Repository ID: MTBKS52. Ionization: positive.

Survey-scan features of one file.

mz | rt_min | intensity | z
117.961 | 14.09 | 1.1e1 | -
337.155 | 14.10 | 5.6e1 | -
245.886 | 14.10 | 1.7e1 | -
702.526 | 14.10 | 1.7e1 | -
332.147 | 14.10 | 1.7e1 | -
528.339 | 14.11 | 1.1e1 | -
965.527 | 14.11 | 5.4e1 | 1
269.097 | 14.11 | 2.2e1 | -
137.972 | 14.11 | 1.1e1 | -
433.237 | 14.11 | 1.0e1 | -
302.982 | 14.12 | 3.0e1 | -
511.233 | 14.12 | 3.0e1 | -
578.203 | 14.12 | 2.9e1 | -
339.157 | 14.12 | 1.4e1 | -
312.272 | 14.13 | 3.9e1 | -
165.995 | 14.13 | 1.5e1 | -
511.722 | 14.14 | 1.3e1 | -
337.152 | 14.16 | 5.3e1 | -
540.197 | 14.16 | 4.9e1 | -
243.891 | 14.16 | 3.5e1 | -
141.000 | 14.16 | 3.3e1 | -
235.173 | 14.16 | 1.6e1 | -
115.968 | 14.16 | 2.3e1 | -
101.512 | 14.16 | 1.0e1 | -
663.474 | 14.16 | 9.1e0 | -
417.248 | 14.17 | 2.5e1 | -
965.544 | 14.18 | 5.7e1 | -
502.718 | 14.18 | 1.0e1 | -
1021.461 | 14.19 | 2.9e1 | -
100.013 | 14.19 | 1.5e1 | -
123.120 | 14.19 | 9.1e0 | -
186.984 | 14.20 | 2.7e1 | -
537.192 | 14.21 | 3.4e1 | -
502.220 | 14.21 | 2.4e1 | -
101.076 | 14.22 | 2.3e1 | -
1023.459 | 14.22 | 1.9e1 | -
542.194 | 14.22 | 1.7e1 | -
113.967 | 14.22 | 1.6e1 | -
554.460 | 14.22 | 1.0e1 | -
449.256 | 14.22 | 4.8e1 | -
184.993 | 14.22 | 4.6e1 | -
506.262 | 14.22 | 3.7e1 | -
290.613 | 14.22 | 3.7e1 | 2
271.599 | 14.22 | 1.6e1 | -
1121.387 | 14.22 | 1.0e1 | -
156.989 | 14.22 | 1.0e1 | -
141.990 | 14.23 | 3.2e1 | -
507.279 | 14.23 | 1.9e1 | -
138.979 | 14.23 | 1.2e1 | -
433.243 | 14.23 | 1.1e1 | -
101.012 | 14.23 | 9.1e0 | -
614.498 | 14.24 | 2.4e1 | -
987.516 | 14.24 | 1.8e1 | -
144.988 | 14.24 | 1.1e1 | -
312.267 | 14.25 | 4.9e1 | -
639.127 | 14.26 | 2.8e1 | -
599.421 | 14.26 | 9.1e0 | -
562.325 | 14.26 | 8.1e0 | -
482.403 | 14.27 | 1.4e1 | -
101.511 | 14.27 | 1.0e1 | -
966.532 | 14.27 | 2.8e1 | -
531.402 | 14.27 | 2.2e1 | -
658.514 | 14.27 | 1.6e1 | -
378.366 | 14.27 | 1.4e1 | -
575.416 | 14.28 | 1.2e1 | -
142.997 | 14.29 | 2.2e1 | -
337.281 | 14.29 | 2.0e1 | -
165.991 | 14.29 | 1.8e1 | -
965.536 | 14.30 | 4.8e1 | -
243.889 | 14.30 | 3.7e1 | -
100.012 | 14.30 | 1.8e1 | -
304.979 | 14.30 | 1.5e1 | -
438.392 | 14.31 | 1.4e1 | -
554.556 | 14.31 | 1.0e1 | -
542.196 | 14.32 | 3.0e1 | -
143.964 | 14.33 | 4.8e1 | -
506.268 | 14.33 | 4.1e1 | -
100.016 | 14.33 | 2.2e1 | -
452.399 | 14.33 | 1.7e1 | -
512.232 | 14.34 | 2.5e1 | -
186.982 | 14.34 | 2.3e1 | -
511.734 | 14.34 | 1.1e1 | -
526.426 | 14.35 | 1.7e1 | -
137.964 | 14.35 | 1.0e1 | -
967.546 | 14.36 | 4.2e1 | -
537.200 | 14.36 | 2.7e1 | -
101.512 | 14.36 | 1.2e1 | -
144.980 | 14.36 | 1.0e1 | -
269.107 | 14.36 | 1.0e1 | -
145.964 | 14.37 | 2.6e1 | -
443.345 | 14.37 | 2.4e1 | -
272.099 | 14.37 | 1.5e1 | -
284.918 | 14.37 | 1.4e1 | -
579.197 | 14.37 | 1.3e1 | -
564.548 | 14.37 | 1.2e1 | -
988.511 | 14.37 | 9.1e0 | -
485.291 | 14.38 | 4.2e1 | -
640.135 | 14.38 | 1.3e1 | -
286.908 | 14.38 | 9.1e0 | -
688.149 | 14.38 | 8.1e0 | -
271.100 | 14.38 | 5.5e1 | -
223.991 | 14.38 | 2.3e1 | -
536.185 | 14.38 | 2.2e1 | -
312.273 | 14.39 | 2.8e1 | -
302.984 | 14.40 | 5.5e1 | -
243.888 | 14.40 | 4.5e1 | -
422.383 | 14.40 | 2.9e1 | -
291.115 | 14.40 | 1.2e1 | -
408.373 | 14.40 | 1.2e1 | -
364.353 | 14.40 | 1.1e1 | -
566.551 | 14.40 | 1.1e1 | -
112.524 | 14.41 | 2.5e1 | -
417.244 | 14.41 | 1.5e1 | -
449.265 | 14.42 | 5.2e1 | -
507.275 | 14.42 | 4.9e1 | -
142.995 | 14.42 | 1.4e1 | -
101.011 | 14.42 | 1.3e1 | -
179.002 | 14.42 | 9.1e0 | -
290.614 | 14.43 | 3.3e1 | -
502.237 | 14.43 | 1.5e1 | -
102.129 | 14.43 | 1.2e1 | -
1025.459 | 14.43 | 1.1e1 | -
114.014 | 14.43 | 1.0e1 | -
512.724 | 14.43 | 1.0e1 | -
355.286 | 14.44 | 1.3e1 | -
686.138 | 14.44 | 1.2e1 | -
377.334 | 14.44 | 1.1e1 | -
539.690 | 14.44 | 1.1e1 | -
987.508 | 14.44 | 1.5e1 | -
1123.393 | 14.44 | 9.1e0 | -
314.282 | 14.45 | 5.1e1 | -
468.271 | 14.45 | 2.2e1 | -
186.985 | 14.46 | 2.4e1 | -
369.182 | 14.46 | 1.2e1 | -
486.294 | 14.46 | 1.2e1 | -
292.120 | 14.46 | 1.0e1 | -
580.223 | 14.47 | 2.0e1 | -
100.012 | 14.47 | 1.6e1 | -
684.146 | 14.47 | 1.1e1 | -
968.540 | 14.48 | 2.0e1 | -
138.978 | 14.48 | 1.4e1 | -
492.448 | 14.48 | 1.0e1 | -
337.274 | 14.49 | 2.0e1 | -
687.128 | 14.49 | 1.9e1 | -
528.327 | 14.49 | 1.2e1 | -
614.479 | 14.49 | 9.1e0 | -
506.460 | 14.49 | 1.4e1 | -
511.720 | 14.49 | 8.1e0 | -
485.288 | 14.50 | 5.1e1 | -
503.222 | 14.50 | 1.3e1 | -
270.601 | 14.51 | 2.6e1 | -
115.966 | 14.51 | 2.4e1 | -
1023.477 | 14.51 | 2.1e1 | -
580.582 | 14.51 | 1.7e1 | -
967.541 | 14.52 | 3.4e1 | -
223.989 | 14.52 | 3.0e1 | -
113.966 | 14.52 | 1.5e1 | -
1022.455 | 14.52 | 1.2e1 | -
685.136 | 14.53 | 2.3e1 | -
570.471 | 14.53 | 1.1e1 | -
182.972 | 14.54 | 3.9e1 | -
628.509 | 14.54 | 1.5e1 | -
622.617 | 14.54 | 1.1e1 | -
143.965 | 14.55 | 5.0e1 | -
141.001 | 14.55 | 3.3e1 | -
578.198 | 14.55 | 2.9e1 | -
508.277 | 14.55 | 2.1e1 | -
536.186 | 14.55 | 1.9e1 | -
110.021 | 14.55 | 1.4e1 | -
243.894 | 14.56 | 4.3e1 | -
641.121 | 14.56 | 1.7e1 | -
292.616 | 14.56 | 9.1e0 | -
291.621 | 14.57 | 2.7e1 | -
482.467 | 14.57 | 1.6e1 | -
1024.476 | 14.57 | 1.2e1 | -
312.267 | 14.58 | 3.7e1 | -
552.568 | 14.58 | 1.8e1 | -
486.305 | 14.58 | 1.8e1 | -
142.994 | 14.58 | 1.7e1 | -
284.911 | 14.58 | 1.5e1 | -
566.567 | 14.58 | 1.5e1 | 1
144.993 | 14.58 | 1.2e1 | -
526.431 | 14.58 | 1.0e1 | -
245.886 | 14.59 | 2.4e1 | -
100.014 | 14.59 | 1.7e1 | -
258.273 | 14.59 | 8.1e0 | -
483.276 | 14.60 | 5.8e1 | -
966.547 | 14.60 | 2.3e1 | -
537.196 | 14.60 | 2.0e1 | -
1022.469 | 14.60 | 1.4e1 | -
271.101 | 14.60 | 5.3e1 | -
580.204 | 14.60 | 1.7e1 | -
607.183 | 14.60 | 1.4e1 | -
542.208 | 14.61 | 3.3e1 | -
687.137 | 14.61 | 1.5e1 | -
102.133 | 14.61 | 9.1e0 | -
304.972 | 14.62 | 1.6e1 | -
594.585 | 14.62 | 1.5e1 | -
550.547 | 14.62 | 1.0e1 | -
315.284 | 14.62 | 9.4e0 | -
